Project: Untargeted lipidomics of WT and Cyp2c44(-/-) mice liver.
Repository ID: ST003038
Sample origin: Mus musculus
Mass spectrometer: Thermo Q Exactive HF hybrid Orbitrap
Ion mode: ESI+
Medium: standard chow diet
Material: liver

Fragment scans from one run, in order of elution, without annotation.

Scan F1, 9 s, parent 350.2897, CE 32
|mass|intensity|
|-----|-----|
|55.054|479|
|57.070|891|
|67.054|1000|
|69.070|895|
|71.085|438|
|73.879|285|
|79.054|610|
|81.070|967|
|83.085|830|
|91.054|381|
|95.085|989|
|97.064|379|
|109.101|885|
|121.101|559|
|123.081|627|
|133.882|340|
|173.117|668|
|217.186|661|
|217.208|376|
|300.982|597|
|333.275|343|

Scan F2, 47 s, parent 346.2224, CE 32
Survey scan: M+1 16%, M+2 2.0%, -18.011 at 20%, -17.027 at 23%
|mass|intensity|
|-----|-----|
|55.054|157|
|57.034|164|
|59.049|145|
|67.054|236|
|69.070|290|
|79.054|136|
|81.070|145|
|83.085|149|
|93.070|247|
|95.085|401|
|97.065|1000|
|99.044|731|
|101.060|363|
|109.065|304|
|109.101|277|
|111.080|495|
|113.059|921|
|115.075|325|
|121.101|210|
|123.080|540|
|123.116|141|
|125.060|164|
|125.095|198|
|137.096|184|
|139.075|187|
|141.091|144|
|153.091|135|
|165.091|164|
|169.086|195|
|269.137|146|
|295.189|258|
|311.147|350|
|311.185|237|
|329.159|359|
|329.196|303|
|346.227|535|

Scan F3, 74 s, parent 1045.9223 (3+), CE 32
|mass|intensity|
|-----|-----|
|217.132|13|
|237.134|11|
|261.546|11|
|287.142|24|
|300.984|16|
|356.162|42|
|374.174|18|
|455.233|26|
|473.242|12|
|544.277|12|
|889.493|11|
|889.822|11|
|988.225|11|
|988.559|14|
|997.556|11|
|1003.560|12|
|1003.892|14|
|1031.240|11|
|1031.575|25|
|1031.907|20|
|1032.246|12|
|1036.577|11|
|1039.934|17|
|1040.244|30|
|1040.584|40|
|1040.905|46|
|1041.254|20|
|1045.913|1000|
|1094.656|13|
|1140.143|11|
|1183.182|17|
|1183.661|18|
|1230.617|19|
|1231.627|11|
|1325.739|16|
|1417.280|10|

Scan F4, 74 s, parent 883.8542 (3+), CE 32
|mass|intensity|
|-----|-----|
|183.149|58|
|185.165|53|
|195.112|43|
|227.103|51|
|298.141|65|
|317.145|50|
|338.184|41|
|471.219|45|
|528.242|86|
|560.324|62|
|813.134|800|
|813.467|1000|
|813.801|688|
|814.134|256|
|814.462|52|
|1061.651|62|
|1119.637|52|
|1219.197|66|
|1219.682|76|
|1220.186|49|
|1221.689|81|
|1222.704|47|

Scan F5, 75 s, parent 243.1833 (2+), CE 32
|mass|intensity|
|-----|-----|
|57.070|40|
|62.060|151|
|81.070|120|
|84.081|50|
|85.065|50|
|95.086|37|
|97.065|43|
|102.091|848|
|123.080|38|
|123.117|304|
|193.138|208|
|193.640|46|
|202.107|65|
|243.183|1000|
|302.196|417|
|303.200|53|
|345.237|65|
|424.305|80|

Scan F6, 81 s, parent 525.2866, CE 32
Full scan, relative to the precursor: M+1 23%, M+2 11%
|mass|intensity|
|-----|-----|
|62.982|10|
|84.081|8|
|89.060|11|
|90.976|7|
|103.013|7|
|123.041|16|
|123.080|7|
|132.987|7|
|158.964|6|
|184.980|11|
|185.960|8|
|195.100|6|
|209.079|10|
|213.115|18|
|226.951|7|
|236.029|9|
|252.968|9|
|253.057|16|
|267.119|7|
|281.138|6|
|300.994|11|
|320.958|5|
|321.935|9|
|389.029|8|
|525.289|1000|

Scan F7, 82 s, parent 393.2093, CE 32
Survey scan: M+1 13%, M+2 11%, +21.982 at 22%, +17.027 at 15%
|mass|intensity|
|-----|-----|
|84.081|12|
|97.065|6|
|112.112|8|
|120.987|6|
|123.080|7|
|129.138|6|
|189.013|8|
|215.027|8|
|325.126|10|
|325.211|9|
|393.209|1000|

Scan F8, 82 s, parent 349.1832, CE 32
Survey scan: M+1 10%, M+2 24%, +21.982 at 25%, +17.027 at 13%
|mass|intensity|
|-----|-----|
|62.982|6|
|84.081|17|
|101.060|6|
|109.064|6|
|112.112|6|
|123.080|7|
|169.086|17|
|170.089|15|
|213.011|10|
|280.999|8|
|281.100|12|
|332.178|6|
|349.183|1000|

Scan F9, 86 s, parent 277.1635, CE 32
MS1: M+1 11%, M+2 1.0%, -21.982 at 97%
|mass|intensity|
|-----|-----|
|277.069|6|
|277.106|33|
|277.163|1000|
|277.221|6|
|277.236|14|

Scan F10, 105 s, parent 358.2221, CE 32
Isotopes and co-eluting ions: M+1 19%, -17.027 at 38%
|mass|intensity|
|-----|-----|
|81.069|146|
|95.085|200|
|97.065|473|
|99.044|324|
|99.080|131|
|101.060|121|
|107.085|338|
|109.064|284|
|109.101|264|
|111.044|216|
|111.080|303|
|113.059|914|
|115.075|159|
|119.086|115|
|121.101|140|
|123.080|375|
|123.116|154|
|127.075|169|
|137.096|187|
|139.075|284|
|151.112|119|
|169.086|246|
|169.122|182|
|179.106|120|
|197.118|112|
|217.158|178|
|227.143|133|
|235.169|124|
|245.153|311|
|263.164|649|
|281.174|1000|
|305.174|128|
|323.185|351|
|341.157|189|
|341.196|584|
|358.225|572|

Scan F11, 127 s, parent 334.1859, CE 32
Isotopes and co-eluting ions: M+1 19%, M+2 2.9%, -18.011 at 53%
|mass|intensity|
|-----|-----|
|55.054|152|
|57.034|175|
|59.049|188|
|67.054|110|
|69.070|292|
|71.049|131|
|73.065|144|
|79.054|128|
|81.070|201|
|85.065|154|
|93.070|120|
|95.049|131|
|95.086|285|
|97.065|1000|
|99.044|524|
|99.081|128|
|101.060|512|
|107.085|133|
|109.064|284|
|109.101|173|
|111.044|182|
|111.081|225|
|113.060|477|
|115.075|384|
|121.101|96|
|123.080|302|
|123.117|178|
|125.060|106|
|131.070|223|
|137.096|115|
|141.090|112|
|149.059|132|
|157.086|243|
|169.085|211|
|171.101|112|
|317.158|132|

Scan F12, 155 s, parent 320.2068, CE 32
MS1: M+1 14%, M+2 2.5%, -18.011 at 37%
|mass|intensity|
|-----|-----|
|55.054|214|
|57.034|193|
|59.049|371|
|67.054|186|
|69.033|108|
|69.070|325|
|71.049|259|
|73.065|1000|
|75.044|97|
|81.070|93|
|85.065|276|
|87.044|122|
|95.085|247|
|97.065|764|
|99.044|420|
|99.080|108|
|101.060|485|
|107.086|98|
|109.065|126|
|109.101|196|
|110.104|89|
|111.081|187|
|113.059|334|
|115.075|361|
|121.101|110|
|123.080|238|
|127.075|90|
|131.070|183|
|137.096|100|
|141.091|196|
|142.099|84|
|173.117|93|
|216.184|108|
|300.996|86|
|302.217|97|
|303.178|87|

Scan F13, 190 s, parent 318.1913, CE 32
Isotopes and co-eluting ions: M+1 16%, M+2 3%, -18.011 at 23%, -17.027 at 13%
|mass|intensity|
|-----|-----|
|55.054|146|
|57.034|111|
|59.049|159|
|67.054|104|
|69.070|289|
|73.065|110|
|81.070|138|
|83.086|129|
|93.070|105|
|95.049|119|
|95.085|289|
|97.065|1000|
|99.044|969|
|99.080|142|
|101.060|515|
|107.085|114|
|109.064|174|
|109.101|225|
|111.044|103|
|111.080|210|
|113.060|417|
|115.075|493|
|121.101|157|
|123.080|339|
|123.117|112|
|125.096|113|
|127.075|103|
|137.096|205|
|141.091|115|
|155.106|114|
|157.086|409|
|169.086|152|
|183.101|104|
|283.153|219|
|301.164|389|
|318.187|627|

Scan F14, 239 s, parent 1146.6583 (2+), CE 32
|mass|intensity|
|-----|-----|
|184.073|747|
|185.076|31|
|198.089|167|
|240.099|55|
|351.218|37|
|385.272|34|
|386.061|44|
|531.243|40|
|534.285|35|
|550.328|81|
|568.337|48|
|590.317|83|
|670.277|38|
|862.987|31|
|863.491|33|
|1135.665|41|
|1146.665|1000|
|1148.161|107|
|1157.648|36|

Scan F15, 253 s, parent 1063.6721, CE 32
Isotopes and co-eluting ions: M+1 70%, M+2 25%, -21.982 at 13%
|mass|intensity|
|-----|-----|
|86.096|163|
|125.000|95|
|184.073|1000|
|520.339|91|
|544.339|96|
|1063.672|468|

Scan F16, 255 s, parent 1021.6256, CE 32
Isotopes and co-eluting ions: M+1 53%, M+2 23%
|mass|intensity|
|-----|-----|
|86.096|134|
|125.000|82|
|184.073|1000|
|520.339|570|

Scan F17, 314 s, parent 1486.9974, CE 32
|mass|intensity|
|-----|-----|
|104.107|427|
|125.000|71|
|184.073|658|
|478.328|88|
|496.339|404|
|991.672|1000|
|992.675|52|

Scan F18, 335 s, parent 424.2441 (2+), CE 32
|mass|intensity|
|-----|-----|
|60.081|112|
|69.070|32|
|81.070|25|
|83.085|30|
|85.028|60|
|93.070|64|
|95.085|39|
|107.085|29|
|109.101|39|
|127.032|82|
|135.080|266|
|177.082|31|
|183.082|75|
|184.090|76|
|184.594|84|
|185.097|122|
|186.106|127|
|199.076|22|
|206.085|38|
|206.589|56|
|207.092|28|
|226.064|59|
|229.087|30|
|230.096|67|
|251.041|41|
|267.037|22|
|296.126|27|
|310.115|111|
|326.110|71|
|354.105|42|
|380.253|24|
|398.094|30|
|402.250|68|
|402.752|33|
|424.245|1000|
|457.168|35|

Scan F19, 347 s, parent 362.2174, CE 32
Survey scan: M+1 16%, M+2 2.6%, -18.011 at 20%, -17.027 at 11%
|mass|intensity|
|-----|-----|
|55.054|208|
|57.034|179|
|59.049|222|
|67.054|175|
|69.033|101|
|69.070|315|
|71.049|235|
|73.065|139|
|79.054|122|
|81.070|165|
|85.028|96|
|85.064|148|
|93.070|151|
|95.049|113|
|95.060|143|
|95.085|267|
|97.065|791|
|99.044|1000|
|99.080|114|
|101.060|411|
|109.065|167|
|109.101|194|
|111.080|308|
|113.060|428|
|115.075|253|
|121.101|117|
|123.080|298|
|131.070|153|
|137.096|123|
|139.075|104|
|157.086|300|
|169.086|124|
|213.173|101|
|333.327|93|
|345.193|174|
|362.220|673|

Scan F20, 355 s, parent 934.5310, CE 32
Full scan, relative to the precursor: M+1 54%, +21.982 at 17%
|mass|intensity|
|-----|-----|
|86.096|209|
|125.000|122|
|184.073|1000|
|672.424|82|
|686.440|72|
|934.529|196|

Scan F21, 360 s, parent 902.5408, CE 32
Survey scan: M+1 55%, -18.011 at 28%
|mass|intensity|
|-----|-----|
|86.096|197|
|125.000|114|
|184.073|1000|
|784.477|52|
|902.540|207|

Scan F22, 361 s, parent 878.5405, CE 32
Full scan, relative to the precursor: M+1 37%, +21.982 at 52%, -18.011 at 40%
|mass|intensity|
|-----|-----|
|86.096|197|
|125.000|111|
|184.073|1000|
|878.543|258|

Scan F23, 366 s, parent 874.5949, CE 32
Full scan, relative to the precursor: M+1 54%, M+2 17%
|mass|intensity|
|-----|-----|
|71.085|49|
|86.096|286|
|95.085|44|
|125.000|47|
|146.982|407|
|184.073|434|
|341.304|161|
|487.278|338|
|546.352|1000|
|547.355|49|
|691.456|126|

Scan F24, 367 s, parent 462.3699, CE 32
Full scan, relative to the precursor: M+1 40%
|mass|intensity|
|-----|-----|
|60.081|41|
|86.096|168|
|125.000|109|
|184.073|1000|
|462.364|58|

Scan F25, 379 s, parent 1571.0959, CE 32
|mass|intensity|
|-----|-----|
|125.000|70|
|184.073|618|
|506.360|86|
|524.370|380|
|1047.735|1000|
|1048.732|56|

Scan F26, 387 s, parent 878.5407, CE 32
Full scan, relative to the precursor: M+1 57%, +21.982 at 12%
|mass|intensity|
|-----|-----|
|86.096|188|
|125.000|109|
|184.073|1000|
|646.408|90|
|660.424|48|
|878.542|209|

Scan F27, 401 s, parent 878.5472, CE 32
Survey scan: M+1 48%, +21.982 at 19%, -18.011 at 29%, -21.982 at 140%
|mass|intensity|
|-----|-----|
|86.096|214|
|125.000|103|
|184.073|1000|
|594.376|56|
|695.484|116|
|878.544|404|

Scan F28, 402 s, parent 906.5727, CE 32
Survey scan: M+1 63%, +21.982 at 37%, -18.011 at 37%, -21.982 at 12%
|mass|intensity|
|-----|-----|
|86.096|209|
|124.999|110|
|184.073|1000|
|746.460|50|
|906.570|298|

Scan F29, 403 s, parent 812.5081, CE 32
|mass|intensity|
|-----|-----|
|60.081|45|
|86.096|230|
|125.000|114|
|184.073|1000|
|313.273|46|
|629.475|99|
|653.478|53|
|671.488|52|
|794.522|96|

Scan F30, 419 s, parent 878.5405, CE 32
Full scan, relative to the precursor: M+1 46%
|mass|intensity|
|-----|-----|
|86.096|190|
|125.000|106|
|184.073|1000|
|594.376|119|
|640.382|46|
|712.403|54|
|878.541|199|

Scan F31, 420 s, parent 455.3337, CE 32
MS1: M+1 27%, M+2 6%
|mass|intensity|
|-----|-----|
|352.357|9|
|455.333|1000|

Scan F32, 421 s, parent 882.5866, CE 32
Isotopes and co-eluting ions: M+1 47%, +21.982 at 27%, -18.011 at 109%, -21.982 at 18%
|mass|intensity|
|-----|-----|
|86.096|238|
|125.000|130|
|184.073|1000|
|699.518|63|
|864.576|100|
|882.586|415|

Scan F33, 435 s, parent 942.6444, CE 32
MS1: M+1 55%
|mass|intensity|
|-----|-----|
|86.096|133|
|125.000|70|
|184.073|1000|
|222.089|42|
|337.274|50|
|702.470|72|
|756.555|57|
|772.550|109|
|773.556|52|
|942.647|54|

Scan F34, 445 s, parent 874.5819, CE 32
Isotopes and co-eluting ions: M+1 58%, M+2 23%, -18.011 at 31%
|mass|intensity|
|-----|-----|
|86.096|186|
|125.000|107|
|184.073|1000|
|714.471|85|
|874.582|140|

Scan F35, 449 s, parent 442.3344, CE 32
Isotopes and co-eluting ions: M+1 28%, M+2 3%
|mass|intensity|
|-----|-----|
|93.070|60|
|111.026|1000|
|127.057|247|
|169.068|471|

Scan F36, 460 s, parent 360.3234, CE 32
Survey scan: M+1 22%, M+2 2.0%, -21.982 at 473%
|mass|intensity|
|-----|-----|
|300.982|18|
|360.323|1000|

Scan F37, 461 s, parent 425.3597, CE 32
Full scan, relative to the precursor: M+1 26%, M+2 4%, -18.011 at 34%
|mass|intensity|
|-----|-----|
|57.070|9|
|71.085|6|
|81.070|9|
|95.049|11|
|95.085|9|
|99.044|5|
|109.065|9|
|109.101|9|
|123.080|6|
|151.075|10|
|425.359|1000|

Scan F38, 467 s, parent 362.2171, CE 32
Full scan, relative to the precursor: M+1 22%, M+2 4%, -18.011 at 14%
|mass|intensity|
|-----|-----|
|55.054|200|
|57.034|239|
|59.049|243|
|67.054|195|
|69.033|81|
|69.070|193|
|71.049|198|
|73.065|115|
|79.054|109|
|81.070|167|
|85.065|187|
|91.054|77|
|93.070|95|
|95.049|134|
|95.085|175|
|97.065|724|
|99.044|1000|
|99.080|79|
|101.060|369|
|107.085|107|
|109.065|154|
|109.101|112|
|111.080|288|
|113.059|376|
|115.075|234|
|119.085|85|
|121.086|74|
|123.080|273|
|131.070|142|
|137.096|87|
|139.075|76|
|157.086|320|
|327.181|74|
|345.190|121|
|345.336|103|
|362.220|587|

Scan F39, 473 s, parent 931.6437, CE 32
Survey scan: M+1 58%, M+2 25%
|mass|intensity|
|-----|-----|
|485.302|1000|
|486.304|45|

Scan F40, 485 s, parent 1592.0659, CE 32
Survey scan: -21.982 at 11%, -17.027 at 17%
|mass|intensity|
|-----|-----|
|125.000|127|
|184.073|1000|
|185.076|59|
|830.570|423|
|831.573|444|
